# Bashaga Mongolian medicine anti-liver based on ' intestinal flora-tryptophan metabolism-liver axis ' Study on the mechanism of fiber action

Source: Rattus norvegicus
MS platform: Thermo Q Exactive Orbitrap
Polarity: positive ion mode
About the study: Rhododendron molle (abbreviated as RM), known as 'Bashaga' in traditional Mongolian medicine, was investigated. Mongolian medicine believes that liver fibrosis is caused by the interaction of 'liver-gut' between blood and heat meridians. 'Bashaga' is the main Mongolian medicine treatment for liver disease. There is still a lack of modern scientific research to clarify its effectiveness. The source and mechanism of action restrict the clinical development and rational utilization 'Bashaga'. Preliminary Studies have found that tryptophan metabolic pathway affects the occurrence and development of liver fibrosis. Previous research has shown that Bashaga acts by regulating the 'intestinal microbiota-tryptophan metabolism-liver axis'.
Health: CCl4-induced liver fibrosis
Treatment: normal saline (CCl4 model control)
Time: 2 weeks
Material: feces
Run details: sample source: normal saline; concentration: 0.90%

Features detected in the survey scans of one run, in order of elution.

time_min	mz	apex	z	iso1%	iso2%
11.10	145.9857	1.9e5	-	-	-
11.13	203.1797	2.4e6	-	-	-
11.13	457.3503	2.3e6	1	25	-
11.13	501.3765	2.0e6	1	37	-
11.13	233.1901	1.5e6	-	-	-
11.13	315.2685	1.5e6	-	-	-
11.13	229.1952	1.5e6	-	-	-
11.13	691.5490	1.4e6	-	-	-
11.13	643.4546	1.3e6	-	-	-
11.13	383.3425	1.3e6	-	-	-
11.13	219.1744	1.0e6	-	-	-
11.13	201.1639	1.0e6	-	-	-
11.13	616.4626	9.8e5	-	-	-
11.13	205.1953	9.2e5	-	-	-
11.13	247.2058	9.2e5	-	-	-
11.13	261.2215	6.6e5	-	-	-
11.13	109.1017	6.2e5	-	-	-
11.13	426.3122	5.4e5	-	-	-
11.13	631.4551	5.2e5	-	-	-
11.13	123.1172	4.1e5	-	-	-
11.13	709.5219	4.0e5	-	-	-
11.13	247.1668	3.6e5	-	-	-
11.13	121.1015	3.4e5	-	-	-
11.13	431.3888	2.9e5	-	-	-
11.13	659.4490	2.7e5	-	-	-
11.17	445.3315	1.8e6	-	-	-
11.17	413.3240	1.4e6	-	-	-
11.17	369.2979	1.0e6	-	-	-
11.17	429.3366	6.8e5	-	-	-
11.17	485.3246	4.0e5	-	-	-
11.17	427.3198	3.9e5	-	-	-
11.17	248.1495	3.5e5	-	-	-
11.17	180.0221	2.1e5	-	-	-
11.17	528.3182	1.6e5	-	-	-
11.20	371.1012	1.5e6	-	-	-
11.20	554.1760	1.2e6	-	-	-
11.20	431.3522	4.7e5	-	-	-
11.24	425.3039	3.2e5	-	-	-
11.24	399.2127	2.3e5	-	-	-
11.24	228.1963	2.1e5	-	-	-
11.24	462.2104	1.7e5	-	-	-
11.28	396.3475	2.2e6	-	-	-
11.28	130.1542	9.9e5	-	-	-
11.28	677.4976	6.7e5	-	-	-
11.28	529.3415	3.9e5	-	-	-
11.28	374.7268	3.2e5	-	-	-
11.28	507.2317	2.5e5	-	-	-
11.28	673.4667	2.3e5	-	-	-
11.28	451.3402	2.0e5	-	-	-
11.28	422.2750	1.8e5	-	-	-
11.31	200.2279	2.0e6	-	-	-
11.31	354.3369	1.7e6	-	-	-
11.31	363.3092	1.2e6	-	-	-
11.31	336.3264	5.5e5	-	-	-
11.31	538.5197	5.5e5	-	-	-
11.31	412.2543	4.1e5	-	-	-
11.31	385.2918	3.0e5	-	-	-
11.31	389.2485	3.0e5	-	-	-
11.31	498.3276	2.2e5	-	-	-
11.31	241.1047	1.9e5	-	-	-
11.35	647.4859	1.9e6	1	41	-
11.35	498.2700	4.4e5	-	-	-
11.35	443.8075	3.6e5	-	-	-
11.35	589.4455	3.0e5	-	-	-
11.38	219.1745	9.1e5	-	-	-
11.38	177.1640	6.6e5	-	-	-
11.38	302.2329	1.8e5	-	-	-
11.42	413.3417	2.1e6	1	39	-
11.42	384.3473	1.6e6	1	28	-
11.42	483.3823	1.1e6	-	-	-
11.42	201.2352	7.3e5	-	-	-
11.42	259.2058	7.1e5	-	-	-
11.42	310.3108	5.1e5	-	-	-
11.42	425.3779	4.9e5	-	-	-
11.42	601.4441	3.1e5	-	-	-
11.42	659.3537	2.7e5	-	-	-
11.42	617.2780	2.5e5	-	-	-
11.42	640.5148	2.3e5	-	-	-
11.46	380.2096	1.8e6	-	-	-
11.46	453.3342	1.7e6	1	40	-
11.46	340.2848	1.6e6	-	-	-
11.46	617.4750	1.3e6	-	-	-
11.46	627.4594	1.0e6	1	62	-
11.46	601.4795	9.3e5	-	-	-
11.46	455.3136	8.5e5	-	-	-
11.46	631.4910	8.0e5	1	52	-
11.46	560.5016	8.0e5	-	-	-
11.46	382.2051	7.9e5	-	-	-
11.46	371.2408	7.5e5	-	-	-
11.46	440.2280	6.9e5	-	-	-
11.46	357.1472	6.8e5	-	-	-
11.46	397.3473	6.6e5	-	-	-
11.46	520.5091	6.5e5	-	-	-
11.46	383.3311	6.3e5	-	-	-
11.46	644.4583	5.6e5	-	-	-
11.46	611.4289	5.4e5	-	-	-
11.46	641.4388	5.3e5	1	52	-
11.46	625.4438	5.1e5	-	-	-
11.46	611.4644	5.0e5	-	-	-
11.46	445.2784	4.8e5	-	-	-
